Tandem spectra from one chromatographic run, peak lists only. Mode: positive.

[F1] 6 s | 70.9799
strong (>30%): 70.980
medium (5-30%): 68.983

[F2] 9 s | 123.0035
strong (>30%): 123.003 95.009
medium (5-30%): 105.004 104.969 97.957 86.991 83.955
weak (<5%): 86.964 76.999 64.997

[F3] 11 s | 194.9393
strong (>30%): 194.936
medium (5-30%): 176.983 158.968 150.960 109.026 103.013 84.960
weak (<5%): 60.987

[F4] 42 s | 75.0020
strong (>30%): 75.001
weak (<5%): 56.941

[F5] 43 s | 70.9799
strong (>30%): 70.981 53.038
medium (5-30%): 65.213

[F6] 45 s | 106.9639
strong (>30%): 88.953 75.002 59.007
medium (5-30%): 97.960 89.019 88.988 78.998 77.018 70.980 60.987

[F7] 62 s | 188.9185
strong (>30%): 188.919 170.991
medium (5-30%): 170.945 156.887
weak (<5%): 161.095 160.914 158.888 152.981 84.962 53.036

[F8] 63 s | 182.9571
strong (>30%): 146.959 136.932 108.962
medium (5-30%): 164.941 138.913 134.920 126.973 106.945 102.972 84.960

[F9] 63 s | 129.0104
strong (>30%): 100.931 68.982 56.942
medium (5-30%): 97.004 85.025 85.012 84.961 72.937 55.001 52.948

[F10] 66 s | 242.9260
strong (>30%): 183.061 106.952 90.979 84.957
medium (5-30%): 67.006

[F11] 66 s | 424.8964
strong (>30%): 220.934 90.977
medium (5-30%): 288.924 106.950
weak (<5%): 390.178 360.865 338.867 270.876 268.999 219.077

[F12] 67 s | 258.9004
strong (>30%): 122.924
medium (5-30%): 217.002 213.062 106.950
weak (<5%): 222.913 139.905

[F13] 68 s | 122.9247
strong (>30%): 122.924
medium (5-30%): 95.007
weak (<5%): 95.050

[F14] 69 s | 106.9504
strong (>30%): 106.953 88.992
medium (5-30%): 89.014 88.950 77.018
weak (<5%): 77.036

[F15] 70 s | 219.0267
strong (>30%): 201.004 177.064 144.906 109.988
medium (5-30%): 126.120 125.868
weak (<5%): 202.049 177.107 110.020

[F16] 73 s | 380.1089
strong (>30%): 200.045 191.039
medium (5-30%): 182.033 170.034
weak (<5%): 279.038 219.020 161.029 155.028 152.025 73.028

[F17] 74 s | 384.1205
strong (>30%): 384.121 204.057 203.053
weak (<5%): 376.159 325.078 277.055 231.040 209.984 203.140

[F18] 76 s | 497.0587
strong (>30%): 316.994 196.951
medium (5-30%): 256.974 226.963
weak (<5%): 317.995 279.041 271.983 262.995 213.991 210.970

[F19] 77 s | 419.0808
strong (>30%): 263.062 239.017 203.040
medium (5-30%): 293.068 275.060 233.052 215.042 185.029 178.994 143.020

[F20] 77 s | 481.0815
strong (>30%): 301.017 240.997
medium (5-30%): 302.014 263.054 210.982 192.972 180.975
weak (<5%): 328.937 318.980 300.849

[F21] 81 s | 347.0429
strong (>30%): 254.995 219.017 191.023
medium (5-30%): 329.078 225.015 209.941 170.996 166.978 158.994 131.000

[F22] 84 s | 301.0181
strong (>30%): 234.985 216.976 211.103 204.085 203.054 180.974 165.996 162.961 158.196 157.009

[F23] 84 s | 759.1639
strong (>30%): 441.092 417.046 381.071
medium (5-30%): 603.146 511.117 351.062 321.048 291.040 261.028 122.976

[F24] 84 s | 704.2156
strong (>30%): 362.100 281.072
medium (5-30%): 272.065 200.045 145.051
weak (<5%): 441.092 282.073 261.030 191.039 127.041

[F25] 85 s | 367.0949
strong (>30%): 289.050 247.041 241.029 205.057 203.055 187.048 187.018 185.044
medium (5-30%): 259.043 199.019

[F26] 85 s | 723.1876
strong (>30%): 441.094 381.071
medium (5-30%): 501.108 471.097 321.051 291.040 261.029 201.011
weak (<5%): 363.063 315.059

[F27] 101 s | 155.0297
strong (>30%): 155.032 136.932 123.004
medium (5-30%): 136.981 84.960
weak (<5%): 137.029 132.023 119.011 110.974 56.965

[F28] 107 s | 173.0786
strong (>30%): 136.931 124.967 118.920
medium (5-30%): 173.077 154.978 141.005 140.960 124.913 82.998 57.032

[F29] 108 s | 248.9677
strong (>30%): 248.968 230.958 230.887
medium (5-30%): 239.901 230.914 225.913 214.915 212.971 129.000 58.036

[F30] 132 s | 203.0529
strong (>30%): 166.996 166.958 152.981 122.968
medium (5-30%): 184.993 170.989 138.964 138.910 136.984 88.952

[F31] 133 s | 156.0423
strong (>30%): 133.958 120.007 112.050 94.965 89.973 83.007 80.992
medium (5-30%): 119.952 105.998 84.959

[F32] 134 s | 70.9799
strong (>30%): 71.049
medium (5-30%): 70.981
weak (<5%): 71.203 70.910

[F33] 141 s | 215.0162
strong (>30%): 215.016
medium (5-30%): 196.985 182.935
weak (<5%): 196.951 191.915 186.960 170.926

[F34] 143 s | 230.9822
strong (>30%): 230.980
medium (5-30%): 221.947 212.957 198.985 198.938 186.993 166.899 140.987 124.990 84.962

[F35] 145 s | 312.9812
strong (>30%): 248.965
medium (5-30%): 276.908 258.965 258.893 236.929 222.986 208.920 178.995 120.950 61.041

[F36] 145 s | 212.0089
strong (>30%): 166.965 147.992 135.004 124.990 115.995 106.989 96.994 92.992 83.987 76.979

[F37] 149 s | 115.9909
strong (>30%): 115.990 106.963 97.958 92.992 84.960
medium (5-30%): 106.991 88.953 83.987 71.988 71.952

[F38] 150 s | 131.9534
strong (>30%): 115.994 101.940 99.975 92.992 84.959
medium (5-30%): 130.049 99.935 99.925 85.047 68.997

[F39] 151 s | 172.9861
strong (>30%): 172.986
medium (5-30%): 154.976 154.937 136.932 131.980
weak (<5%): 153.959 145.001 144.981 141.023 136.951

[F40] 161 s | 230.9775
strong (>30%): 221.997 198.991 198.936 186.989 124.988
medium (5-30%): 213.022 199.935 194.867 186.924 176.976

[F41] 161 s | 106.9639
strong (>30%): 88.953 75.002 59.006
medium (5-30%): 89.018 78.984 77.016 74.930 70.981 56.964
weak (<5%): 58.969

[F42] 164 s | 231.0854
strong (>30%): 198.934 182.935 180.974 164.923 124.990 120.921 113.960 98.977 84.959
medium (5-30%): 82.981

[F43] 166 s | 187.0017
strong (>30%): 168.996 154.975 140.961 138.982 136.933 124.963 118.920 98.994 98.975 84.958

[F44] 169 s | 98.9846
strong (>30%): 98.984 70.980
medium (5-30%): 89.974 80.973

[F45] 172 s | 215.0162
strong (>30%): 140.917 84.960
medium (5-30%): 178.979 178.928 170.929 164.960 158.908 136.930 109.098 96.930

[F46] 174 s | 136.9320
strong (>30%): 136.931
medium (5-30%): 119.010 118.944 118.920 108.990 108.924 88.996 86.954 84.959 80.947

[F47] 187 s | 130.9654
strong (>30%): 130.965 84.960
medium (5-30%): 86.974
weak (<5%): 121.990 112.991 102.995 102.968 85.942 85.094

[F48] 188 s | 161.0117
strong (>30%): 161.014
medium (5-30%): 142.999 114.988 113.993
weak (<5%): 142.961 115.008 114.967 101.010 72.937 68.980

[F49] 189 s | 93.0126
strong (>30%): 93.013
medium (5-30%): 75.025 75.001

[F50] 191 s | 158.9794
strong (>30%): 158.979
medium (5-30%): 149.963 126.953 114.988 112.009
weak (<5%): 136.988 130.923 113.008 112.970 75.888

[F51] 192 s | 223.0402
strong (>30%): 176.989 158.978 114.953 84.960
medium (5-30%): 190.941 190.910 174.873 150.925 128.962 114.982

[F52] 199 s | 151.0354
strong (>30%): 119.007 103.015
medium (5-30%): 133.021 126.968 122.990 121.010 92.998 88.997 86.961 73.001

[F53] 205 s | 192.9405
strong (>30%): 192.942
medium (5-30%): 174.999 174.973 174.954 172.974 167.924 160.976 147.030 146.982 128.969

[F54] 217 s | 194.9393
strong (>30%): 194.943 84.958
medium (5-30%): 177.160 177.034 176.997 176.965 173.901 162.990 130.965 121.833

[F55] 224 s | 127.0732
strong (>30%): 95.008 92.992 79.014 76.999 64.998
medium (5-30%): 116.931 109.026 107.007 75.001 60.987

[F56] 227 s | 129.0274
strong (>30%): 129.030 84.960
medium (5-30%): 111.064 101.006 100.953 100.932 85.014 83.951 83.085
weak (<5%): 109.025

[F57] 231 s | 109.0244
strong (>30%): 109.025
medium (5-30%): 107.011 99.978 88.953 79.014 68.982 59.008
weak (<5%): 90.980 87.043 76.995

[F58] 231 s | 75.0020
strong (>30%): 75.002
medium (5-30%): 57.033

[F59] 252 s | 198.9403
strong (>30%): 166.960 150.965 138.963 84.960
medium (5-30%): 180.984 150.928 135.019 120.953 106.937 90.996

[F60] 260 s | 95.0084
strong (>30%): 95.008
medium (5-30%): 92.994 76.998 74.999
weak (<5%): 93.059 76.928 66.983 64.994

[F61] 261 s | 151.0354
strong (>30%): 151.034 133.026
medium (5-30%): 134.977 132.901 118.989 116.985
weak (<5%): 122.950 118.966 88.970 86.961

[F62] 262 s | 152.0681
strong (>30%): 104.014 102.014 101.951 92.993 89.997 84.960 69.980 60.988 59.073 58.064

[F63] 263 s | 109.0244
strong (>30%): 109.024 79.012
medium (5-30%): 107.018 107.007 101.007 99.969 76.994 63.026
weak (<5%): 80.991 79.044

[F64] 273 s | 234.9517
strong (>30%): 216.943
medium (5-30%): 189.043 188.948 185.029 172.950 154.905 147.905 97.027 73.030 59.049

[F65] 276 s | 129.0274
strong (>30%): 97.003 83.011 56.942
medium (5-30%): 116.932 101.017 100.931 84.960 76.997 68.981 55.056

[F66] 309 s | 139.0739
strong (>30%): 139.073
medium (5-30%): 130.003 122.957 121.002 120.978 115.969 107.027 106.955 102.969 74.930

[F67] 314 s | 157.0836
strong (>30%): 157.084 126.960 112.972 105.923 92.948 82.989 58.960
medium (5-30%): 121.003
weak (<5%): 113.030 83.029

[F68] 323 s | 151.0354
strong (>30%): 103.014 88.999 86.955 84.959
medium (5-30%): 133.022 121.021 116.933 107.015 106.985 68.982

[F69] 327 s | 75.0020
strong (>30%): 75.002
medium (5-30%): 65.978
weak (<5%): 69.069

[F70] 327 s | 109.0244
strong (>30%): 109.024
medium (5-30%): 101.002 93.056 90.977 85.926 80.990 79.014 74.953
weak (<5%): 71.066

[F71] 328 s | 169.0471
strong (>30%): 136.932 119.009 118.924 84.959 60.938
medium (5-30%): 137.016 133.024 108.973 94.960 88.997

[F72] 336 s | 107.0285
strong (>30%): 88.952 75.003 59.008 58.970
medium (5-30%): 89.014 84.957 79.056 74.931
weak (<5%): 77.018 77.006

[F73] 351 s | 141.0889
strong (>30%): 136.940 109.025 96.926 92.959 79.014 64.997
medium (5-30%): 136.998 84.972

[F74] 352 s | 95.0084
strong (>30%): 95.009
medium (5-30%): 92.993 76.998
weak (<5%): 77.046 76.902 75.000

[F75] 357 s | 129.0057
strong (>30%): 129.005 100.932 97.004 84.961
medium (5-30%): 111.012 110.996 109.023 100.980 95.010 85.062

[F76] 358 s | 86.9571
strong (>30%): 86.958 68.982
medium (5-30%): 70.941 69.067 58.960 58.952 56.943

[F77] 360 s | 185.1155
strong (>30%): 185.115 152.979 136.985 122.968
medium (5-30%): 166.995 164.924 135.020 88.978 88.952 72.937

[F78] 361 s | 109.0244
strong (>30%): 109.025 79.013
medium (5-30%): 76.927
weak (<5%): 107.026 107.006 101.005 90.982 84.960 76.997

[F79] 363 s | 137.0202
strong (>30%): 137.020 119.009
medium (5-30%): 122.942 104.936 90.946 88.998 86.957 80.944
weak (<5%): 108.955 101.009

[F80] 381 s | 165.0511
strong (>30%): 146.960 132.903 117.028 103.014 100.933 88.968 86.953
medium (5-30%): 133.026 84.961 68.982

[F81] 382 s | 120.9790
strong (>30%): 88.953 84.959
medium (5-30%): 93.969 90.993 88.983 75.003 72.986 62.981 59.030 59.007

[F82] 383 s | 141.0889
strong (>30%): 122.917 109.024 79.012
medium (5-30%): 89.020 82.961 78.966 76.997
weak (<5%): 109.053

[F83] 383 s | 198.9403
strong (>30%): 84.960
medium (5-30%): 180.173 176.894 166.956 153.018 150.961 124.938 120.955 88.956 68.024

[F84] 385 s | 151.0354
strong (>30%): 133.026 103.014 88.998 86.957 84.961
medium (5-30%): 132.939 119.009 116.932 74.998 60.984

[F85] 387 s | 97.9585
strong (>30%): 97.958 69.983
medium (5-30%): 68.981 61.027
weak (<5%): 88.997 88.956 69.001

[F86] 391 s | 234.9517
strong (>30%): 216.940 190.948 179.086 172.936 116.972 84.960
medium (5-30%): 203.057 143.000 132.922 108.961

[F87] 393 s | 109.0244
strong (>30%): 109.024 79.014
medium (5-30%): 107.007 101.009 92.981 84.959 82.961 66.044
weak (<5%): 83.083 53.038

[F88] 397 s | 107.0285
strong (>30%): 107.029
medium (5-30%): 97.960 77.018
weak (<5%): 97.997 93.012 88.988 88.951 78.930 75.000

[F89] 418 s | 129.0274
strong (>30%): 97.004 84.960 68.982
medium (5-30%): 100.954 83.008 72.934 69.066 66.984 57.032 56.942

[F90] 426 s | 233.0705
strong (>30%): 187.064 129.022 84.959 70.980
medium (5-30%): 193.917 182.990 140.914 136.929 118.063 100.992

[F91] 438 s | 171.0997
strong (>30%): 171.102 152.980 138.964 122.968 121.006 120.953
medium (5-30%): 140.989 139.013 104.959 84.961

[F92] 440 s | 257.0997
strong (>30%): 257.100 224.911 220.936 206.943 195.061 192.916 160.938 84.960 56.057
medium (5-30%): 178.932

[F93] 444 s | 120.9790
strong (>30%): 102.971 88.953
medium (5-30%): 120.979 111.980 103.037 103.004 93.013 91.033 85.963 84.959

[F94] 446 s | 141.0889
strong (>30%): 122.948 109.022 108.978 96.960 83.930 79.012 76.997 76.929 64.935 56.963

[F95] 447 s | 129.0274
strong (>30%): 129.031
medium (5-30%): 109.024 100.953 100.932 97.002 85.013
weak (<5%): 101.009 84.959 83.008 56.940

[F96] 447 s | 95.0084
strong (>30%): 95.008
medium (5-30%): 92.990 84.959 76.996 75.004 60.983
weak (<5%): 62.984

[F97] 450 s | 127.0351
strong (>30%): 127.035 109.025
medium (5-30%): 117.949 95.010 88.951 70.978
weak (<5%): 117.970 109.075 103.027 84.962

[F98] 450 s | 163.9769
strong (>30%): 163.978 131.964 131.951 115.970
medium (5-30%): 133.965 132.027 130.964 101.937 99.935 84.959

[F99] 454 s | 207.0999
strong (>30%): 207.099
medium (5-30%): 197.956 188.997 188.934 175.008 174.985 160.990 120.065
weak (<5%): 186.993 165.124

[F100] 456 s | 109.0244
strong (>30%): 109.024
medium (5-30%): 107.006 106.990 100.013 95.007 84.960 79.011 55.016
weak (<5%): 78.982 76.930

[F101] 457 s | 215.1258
strong (>30%): 215.127 140.918 84.961
medium (5-30%): 196.990 182.970 178.971 170.927 168.964 118.962 58.065

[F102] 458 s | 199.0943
strong (>30%): 199.093
medium (5-30%): 180.971 167.045 166.987 166.965 162.972 84.960
weak (<5%): 181.087 181.013 180.948

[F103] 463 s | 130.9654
strong (>30%): 130.965 84.959
medium (5-30%): 86.971 86.955
weak (<5%): 122.952 114.092 102.996 98.935 85.006

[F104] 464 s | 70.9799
strong (>30%): 71.049 70.980
weak (<5%): 71.465 71.092

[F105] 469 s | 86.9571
strong (>30%): 69.068 68.981 58.960 56.965 54.948

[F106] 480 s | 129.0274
strong (>30%): 100.932 97.004 83.008 68.982 56.942
medium (5-30%): 118.930 115.014 111.011 84.960 79.010

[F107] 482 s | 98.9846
strong (>30%): 98.984 70.980
medium (5-30%): 89.978 89.949
weak (<5%): 84.963 81.957 71.010 70.943 70.923 63.023

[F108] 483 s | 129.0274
strong (>30%): 97.005
medium (5-30%): 109.023 95.011 88.955 84.961 79.011 76.998 72.936 68.981 56.942

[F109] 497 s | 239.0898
strong (>30%): 239.091 202.921 201.011 198.921 194.893 192.966 188.935 174.989 174.953 160.941

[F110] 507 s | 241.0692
strong (>30%): 222.936 195.100 190.967 185.911 184.894 180.955 172.955 84.957
medium (5-30%): 194.922 180.899

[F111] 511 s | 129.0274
strong (>30%): 97.005 69.071
medium (5-30%): 100.930 84.961 80.973 79.013 76.998 68.979 56.941 52.948

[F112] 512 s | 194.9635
strong (>30%): 84.960
medium (5-30%): 176.958 162.949 150.964 148.954 147.020 135.045 133.086 133.004 74.928

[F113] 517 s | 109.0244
strong (>30%): 109.024
medium (5-30%): 101.009 100.007 95.007 92.980 84.960 79.012 76.998 76.929
weak (<5%): 78.986

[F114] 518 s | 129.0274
strong (>30%): 97.004
medium (5-30%): 129.030 109.024 100.956 85.013 84.959 83.011 79.014 76.998 68.983

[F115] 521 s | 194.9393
strong (>30%): 194.936 177.030 176.950 162.992 130.964
medium (5-30%): 178.980 176.930 162.943 160.938 107.049

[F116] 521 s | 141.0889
strong (>30%): 141.089
medium (5-30%): 132.007 124.964 113.026 109.025 108.955 99.937 76.997
weak (<5%): 115.926 109.949

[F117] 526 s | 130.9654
strong (>30%): 130.965 84.959
medium (5-30%): 102.940 86.974
weak (<5%): 121.971 114.982 100.933 85.007 70.978

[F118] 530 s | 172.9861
strong (>30%): 172.986
medium (5-30%): 154.999 154.977 141.001 108.952
weak (<5%): 145.906 144.964 140.984 140.956 127.958

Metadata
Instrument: 6545 Q-TOF LC/MS
This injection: run type: blank
Title: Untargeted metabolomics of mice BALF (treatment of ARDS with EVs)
